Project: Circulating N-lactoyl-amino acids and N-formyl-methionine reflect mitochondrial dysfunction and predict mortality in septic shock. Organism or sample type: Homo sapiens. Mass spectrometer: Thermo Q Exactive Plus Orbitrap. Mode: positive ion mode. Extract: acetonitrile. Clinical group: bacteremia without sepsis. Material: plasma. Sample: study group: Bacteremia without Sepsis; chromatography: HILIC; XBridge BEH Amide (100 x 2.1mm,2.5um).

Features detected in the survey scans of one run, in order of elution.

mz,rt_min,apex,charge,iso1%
627.535,1.62,4.5e5,1,52
78.061,1.62,3.9e5,-,-
81.064,1.62,3.9e5,-,-
715.575,1.62,3.7e5,-,-
591.318,1.62,3.3e5,-,-
422.326,1.62,3.2e5,-,-
647.512,1.62,3.1e5,-,-
797.656,1.62,2.8e5,-,-
880.589,1.62,2.3e5,-,-
725.559,1.62,2.2e5,-,-
90.184,1.62,2.1e5,-,-
687.544,1.62,2.1e5,-,-
75.059,1.62,2.0e5,-,-
84.506,1.62,2.0e5,-,-
90.091,1.62,2.0e5,-,-
717.557,1.62,1.9e5,-,-
454.389,1.62,1.8e5,-,-
386.326,1.62,1.8e5,-,-
432.311,1.62,1.8e5,-,-
384.311,1.62,1.5e5,-,-
448.342,1.62,1.5e5,-,-
699.544,1.62,1.4e5,-,-
592.469,1.62,1.3e5,-,-
305.186,1.62,1.1e5,-,-
180.102,1.62,1.0e5,-,-
771.638,1.62,9.2e4,-,-
818.637,1.64,4.8e5,1,44
394.295,1.64,4.2e5,-,-
844.654,1.64,2.7e5,1,38
152.128,1.64,2.2e5,-,-
589.302,1.64,1.8e5,-,-
796.525,1.64,1.8e5,-,-
464.283,1.64,1.7e5,-,-
221.092,1.64,1.4e5,-,-
582.245,1.64,1.0e5,-,-
723.541,1.64,9.9e4,-,-
572.371,1.66,2.8e5,1,46
365.232,1.66,2.1e5,-,-
330.246,1.66,1.8e5,-,-
285.124,1.66,1.7e5,-,-
300.134,1.66,1.5e5,-,-
85.028,1.66,1.1e5,-,-
156.102,1.66,9.9e4,-,-
201.110,1.66,7.0e4,-,-
179.128,1.68,4.1e5,-,-
550.387,1.68,3.8e5,1,34
392.279,1.68,2.0e5,-,-
301.118,1.68,1.5e5,-,-
164.071,1.68,1.3e5,-,-
200.997,1.68,1.1e5,-,-
314.147,1.68,7.3e4,-,-
466.328,1.68,7.2e4,-,-
159.092,1.68,6.6e4,-,-
131.068,1.68,4.4e4,-,-
582.424,1.70,3.9e5,-,-
566.322,1.70,3.5e5,-,-
548.371,1.70,3.1e5,-,-
358.295,1.70,2.3e5,-,-
582.296,1.70,1.1e5,-,-
536.371,1.70,1.1e5,-,-
204.087,1.70,7.5e4,-,-
93.021,1.70,6.1e4,-,-
356.279,1.72,5.8e5,1,24
580.409,1.72,3.3e5,-,-
478.329,1.72,2.5e5,-,-
602.392,1.72,2.4e5,1,26
560.311,1.72,1.5e5,-,-
197.001,1.72,8.1e4,-,-
135.080,1.72,6.8e4,-,-
81.053,1.72,6.7e4,-,-
528.309,1.74,5.3e5,1,36
578.392,1.74,5.2e5,1,42
104.107,1.74,4.6e5,-,-
508.340,1.74,4.1e5,1,27
124.083,1.74,3.1e5,-,-
366.264,1.74,3.0e5,-,-
302.215,1.74,2.5e5,-,-
101.079,1.74,1.6e5,-,-
495.968,1.74,1.6e5,-,-
558.295,1.74,1.5e5,-,-
780.456,1.74,1.2e5,-,-
130.083,1.74,8.8e4,-,-
161.117,1.74,8.4e4,-,-
228.232,1.74,6.5e4,-,-
788.668,1.74,4.7e4,-,-
416.316,1.76,7.3e5,1,28
98.984,1.76,3.0e5,-,-
86.096,1.76,2.5e5,-,-
496.704,1.76,1.3e5,-,-
104.105,1.76,9.4e4,-,-
846.665,1.76,5.2e4,-,-
399.347,1.76,4.6e4,-,-
138.074,1.76,3.3e4,-,-
524.276,1.78,7.7e4,-,-
82.053,1.78,5.3e4,-,-
144.102,1.78,4.5e4,-,-
80.049,1.80,7.2e5,-,-
72.081,1.80,2.9e5,-,-
157.076,1.80,1.2e5,-,-
132.044,1.80,1.1e5,-,-
144.982,1.80,1.0e5,-,-
416.337,1.80,7.5e4,-,-
753.588,1.80,5.6e4,-,-
287.139,1.80,5.5e4,-,-
387.253,1.80,4.6e4,-,-
425.345,1.82,1.7e5,-,-
158.060,1.82,1.4e5,-,-
500.276,1.82,1.3e5,-,-
872.770,1.82,1.2e5,1,63
674.531,1.82,9.2e4,-,-
715.574,1.82,9.0e4,-,-
677.550,1.82,7.7e4,-,-
102.055,1.82,7.4e4,-,-
172.097,1.82,7.1e4,-,-
482.294,1.82,6.4e4,-,-
628.536,1.82,6.1e4,-,-
751.572,1.82,5.4e4,-,-
408.311,1.82,4.6e4,-,-
887.563,1.82,4.5e4,-,-
846.752,1.82,4.3e4,-,-
603.300,1.82,4.2e4,-,-
771.637,1.82,3.5e4,-,-
468.308,1.84,8.2e5,1,28
181.072,1.84,8.0e5,1,7
398.326,1.84,5.3e5,1,22
904.590,1.84,2.3e5,-,-
500.304,1.84,2.0e5,-,-
725.557,1.84,1.8e5,1,50
591.318,1.84,1.7e5,-,-
141.102,1.84,1.7e5,-,-
207.047,1.84,8.2e4,-,-
414.321,1.84,7.8e4,-,-
476.276,1.84,7.7e4,-,-
464.283,1.84,7.4e4,-,-
170.071,1.84,7.0e4,-,-
128.107,1.84,5.4e4,-,-
647.512,1.84,4.9e4,-,-
199.144,1.86,3.8e5,-,-
145.076,1.86,2.4e5,-,-
875.789,1.86,1.1e5,-,-
723.541,1.86,8.6e4,1,52
880.590,1.86,6.6e4,-,-
225.999,1.86,6.1e4,-,-
122.058,1.86,6.0e4,-,-
603.534,1.86,3.9e4,-,-
183.113,1.86,3.8e4,-,-
138.055,1.86,3.1e4,-,-
372.311,1.88,2.8e5,-,-
192.160,1.88,1.9e5,-,-
902.816,1.88,7.9e4,1,64
848.769,1.88,7.3e4,-,-
237.069,1.88,6.9e4,-,-
207.068,1.88,6.7e4,-,-
138.091,1.88,6.7e4,-,-
452.277,1.88,4.9e4,-,-
824.556,1.88,4.9e4,-,-
331.248,1.88,4.4e4,-,-
741.529,1.88,4.4e4,-,-
105.033,1.88,4.2e4,-,-
166.032,1.90,7.2e4,-,-
246.068,1.90,6.6e4,-,-
798.538,1.90,5.9e4,-,-
162.058,1.90,5.8e4,-,-
392.279,1.90,5.5e4,-,-
146.980,1.90,5.1e4,-,-
155.107,1.90,4.4e4,-,-
181.122,1.90,3.6e4,-,-
227.060,1.90,3.4e4,-,-
874.785,1.92,2.0e5,-,-
173.071,1.92,1.5e5,-,-
126.012,1.92,1.3e5,-,-
132.068,1.92,1.2e5,-,-
187.144,1.92,1.1e5,-,-
124.076,1.92,5.1e4,-,-
142.086,1.92,4.2e4,-,-
118.086,1.94,8.6e5,1,7
223.054,1.94,6.3e5,1,12
123.055,1.94,5.4e5,1,7
270.127,1.94,2.0e5,-,-
224.061,1.94,1.7e5,-,-
876.799,1.94,1.4e5,-,-
139.087,1.94,9.1e4,-,-
256.175,1.94,7.9e4,-,-
582.296,1.94,7.6e4,-,-
247.051,1.94,6.9e4,-,-
900.800,1.94,6.8e4,1,71
833.650,1.94,5.9e4,-,-
267.052,1.94,5.7e4,-,-
181.043,1.94,4.7e4,-,-
190.090,1.94,4.6e4,-,-
413.110,1.94,4.4e4,-,-
167.107,1.94,4.3e4,-,-
797.528,1.94,4.3e4,-,-
136.062,1.94,3.6e4,-,-
178.090,1.94,2.7e4,-,-
283.122,1.96,3.1e5,1,15
122.081,1.96,2.7e5,-,-
161.018,1.96,1.3e5,-,-
208.057,1.96,9.3e4,-,-
263.025,1.96,7.0e4,-,-
184.170,1.96,4.9e4,-,-
283.175,1.96,4.4e4,-,-
165.048,1.96,3.6e4,-,-
561.315,1.96,3.3e4,-,-
172.153,1.96,3.3e4,-,-
195.123,1.98,3.8e5,1,9
562.327,1.98,9.8e4,1,44
252.116,1.98,6.0e4,-,-
174.112,1.98,3.9e4,-,-
239.149,2.00,1.6e5,-,-
227.175,2.02,6.5e4,-,-
165.066,2.02,5.1e4,-,-
143.082,2.02,4.7e4,-,-
189.066,2.02,4.4e4,-,-
300.201,2.04,1.0e5,-,-
89.060,2.04,7.6e4,-,-
148.039,2.04,6.5e4,-,-
133.086,2.04,5.3e4,-,-
256.263,2.04,5.2e4,-,-
225.049,2.04,4.2e4,-,-
352.166,2.04,2.8e4,-,-
304.231,2.04,2.6e4,-,-
916.814,2.04,2.5e4,-,-
151.097,2.06,6.6e5,1,6
126.091,2.06,4.4e5,1,9
244.191,2.06,4.0e5,-,-
226.180,2.06,3.5e5,-,-
243.182,2.06,2.6e5,-,-
388.254,2.06,2.6e5,1,22
432.280,2.06,2.1e5,-,-
344.228,2.06,2.0e5,1,17
168.123,2.06,1.9e5,-,-
207.110,2.06,1.8e5,-,-
125.107,2.06,1.6e5,-,-
243.055,2.06,1.3e5,-,-
173.078,2.06,1.1e5,-,-
206.139,2.06,1.0e5,-,-
143.118,2.06,8.6e4,-,-
186.125,2.06,5.3e4,-,-
89.071,2.06,3.7e4,-,-
522.223,2.06,3.7e4,-,-
549.375,2.06,3.4e4,-,-
343.295,2.06,3.3e4,-,-
303.218,2.06,3.1e4,-,-
652.410,2.06,3.0e4,-,-
674.531,2.06,3.0e4,-,-
476.306,2.08,1.5e5,-,-
250.093,2.08,7.0e4,-,-
230.186,2.08,6.6e4,-,-
608.385,2.08,6.2e4,-,-
887.563,2.08,4.9e4,-,-
196.154,2.08,4.9e4,-,-
206.051,2.08,4.1e4,-,-
239.077,2.08,2.8e4,-,-
904.590,2.10,1.6e5,1,59
627.534,2.10,1.1e5,1,49
129.052,2.10,7.8e4,-,-
877.804,2.10,7.7e4,1,39
788.670,2.10,4.2e4,-,-
223.084,2.10,3.9e4,-,-
312.155,2.10,3.9e4,-,-
266.105,2.10,3.8e4,-,-
379.249,2.10,3.8e4,-,-
901.803,2.10,3.6e4,-,-
380.361,2.10,3.2e4,-,-
296.135,2.10,3.1e4,-,-
173.129,2.10,3.1e4,-,-
719.571,2.10,2.6e4,-,-
736.575,2.10,2.5e4,-,-
261.065,2.10,2.5e4,-,-
564.358,2.12,9.9e4,-,-
302.244,2.12,8.1e4,-,-
497.313,2.12,7.7e4,-,-
572.371,2.12,7.7e4,-,-
289.249,2.12,7.0e4,-,-
147.055,2.12,6.4e4,-,-
780.455,2.12,6.3e4,1,63
590.303,2.12,5.9e4,-,-
266.173,2.12,5.9e4,-,-
243.134,2.12,5.8e4,-,-
227.183,2.12,5.7e4,-,-
245.194,2.12,5.4e4,-,-
915.811,2.12,4.8e4,-,-
598.316,2.12,3.5e4,-,-
797.653,2.12,3.3e4,-,-
313.154,2.12,3.3e4,-,-
878.698,2.12,2.7e4,-,-
337.142,2.14,1.1e5,-,-
330.264,2.14,1.1e5,1,25
481.348,2.14,9.5e4,-,-
603.535,2.14,6.3e4,-,-
98.060,2.14,5.4e4,-,-
904.830,2.14,3.9e4,-,-
544.296,2.14,3.9e4,-,-
399.347,2.14,3.6e4,-,-
142.869,2.14,3.4e4,-,-
127.050,2.14,3.2e4,-,-
367.267,2.14,2.8e4,-,-
126.895,2.16,1.0e5,-,-
509.379,2.16,9.6e4,-,-
230.140,2.16,8.1e4,-,-
205.086,2.16,8.0e4,-,-
239.048,2.16,6.8e4,-,-
548.371,2.16,5.9e4,-,-
880.590,2.16,5.8e4,1,54
194.104,2.16,5.7e4,-,-
200.128,2.16,5.3e4,-,-
225.061,2.16,4.5e4,-,-
536.371,2.16,3.9e4,-,-
438.321,2.16,3.4e4,-,-
289.096,2.16,3.2e4,-,-
411.094,2.16,3.2e4,-,-
116.071,2.18,6.2e5,1,7
114.091,2.18,5.2e5,-,-
104.071,2.18,2.6e5,-,-
340.248,2.18,1.9e5,1,25
574.317,2.18,1.5e5,-,-
410.326,2.18,1.4e5,1,32
307.201,2.18,1.0e5,-,-
167.074,2.18,9.4e4,-,-
658.287,2.18,9.1e4,-,-
99.044,2.18,3.5e4,-,-
159.113,2.18,3.3e4,-,-
81.070,2.18,3.3e4,-,-
814.629,2.18,2.6e4,-,-
570.356,2.20,2.9e5,-,-
508.340,2.20,1.3e5,-,-
124.897,2.20,8.4e4,-,-
169.170,2.20,5.1e4,-,-
852.558,2.20,3.5e4,-,-
575.503,2.20,3.4e4,-,-
592.469,2.20,3.0e4,-,-
176.058,2.20,2.6e4,-,-
520.372,2.22,8.9e4,-,-
620.230,2.22,6.1e4,-,-
622.228,2.22,5.2e4,-,-
440.337,2.22,3.4e4,-,-
357.236,2.22,3.1e4,-,-
142.086,2.22,2.9e4,-,-
568.339,2.24,6.5e5,-,-
510.355,2.24,5.4e5,-,-
496.370,2.24,2.4e5,1,40
428.069,2.24,1.4e5,-,-
496.399,2.24,9.1e4,-,-
438.297,2.24,6.6e4,-,-
230.175,2.24,4.7e4,-,-
479.334,2.24,4.6e4,-,-
520.392,2.24,4.2e4,-,-
365.255,2.24,3.6e4,-,-
520.287,2.24,3.5e4,-,-
124.334,2.24,3.0e4,-,-
178.123,2.24,2.7e4,-,-
74.096,2.26,5.9e5,-,-
169.097,2.26,2.8e5,-,-
199.181,2.26,6.2e4,-,-
496.270,2.26,5.4e4,-,-
364.142,2.26,4.4e4,-,-
496.420,2.26,4.3e4,-,-
217.107,2.26,4.2e4,-,-
414.263,2.26,2.6e4,-,-
566.321,2.28,2.8e5,1,30
582.423,2.28,1.5e5,1,46
442.353,2.28,6.0e4,-,-
989.655,2.28,2.9e4,-,-
141.066,2.28,2.6e4,-,-
155.107,2.28,2.5e4,-,-
130.159,2.30,4.4e5,1,10
483.328,2.30,2.3e5,1,20
580.409,2.30,2.2e5,1,36
511.359,2.30,1.8e5,-,-
86.096,2.30,1.5e5,-,-
240.159,2.30,1.2e5,-,-
602.392,2.30,7.8e4,1,45
495.970,2.30,6.8e4,-,-
212.164,2.30,6.3e4,-,-
154.086,2.30,6.0e4,-,-
496.410,2.30,5.6e4,-,-
530.321,2.30,5.0e4,-,-
496.216,2.30,4.9e4,-,-
470.315,2.30,4.6e4,-,-
462.201,2.30,4.0e4,-,-
496.454,2.30,3.6e4,-,-
338.163,2.30,3.5e4,-,-
563.330,2.30,3.2e4,-,-
344.270,2.30,3.1e4,-,-
261.065,2.30,2.7e4,-,-
279.123,2.30,2.6e4,-,-
130.086,2.33,2.0e5,-,-
412.306,2.33,9.0e4,-,-
362.171,2.33,4.7e4,-,-
532.338,2.33,4.5e4,-,-
115.050,2.33,4.2e4,-,-
477.280,2.33,3.4e4,-,-
259.177,2.33,2.7e4,-,-
142.123,2.33,2.7e4,-,-
71.072,2.33,2.6e4,-,-
382.200,2.33,2.5e4,-,-
410.290,2.33,2.4e4,-,-
118.086,2.35,6.6e5,-,-
991.672,2.35,4.5e5,1,56
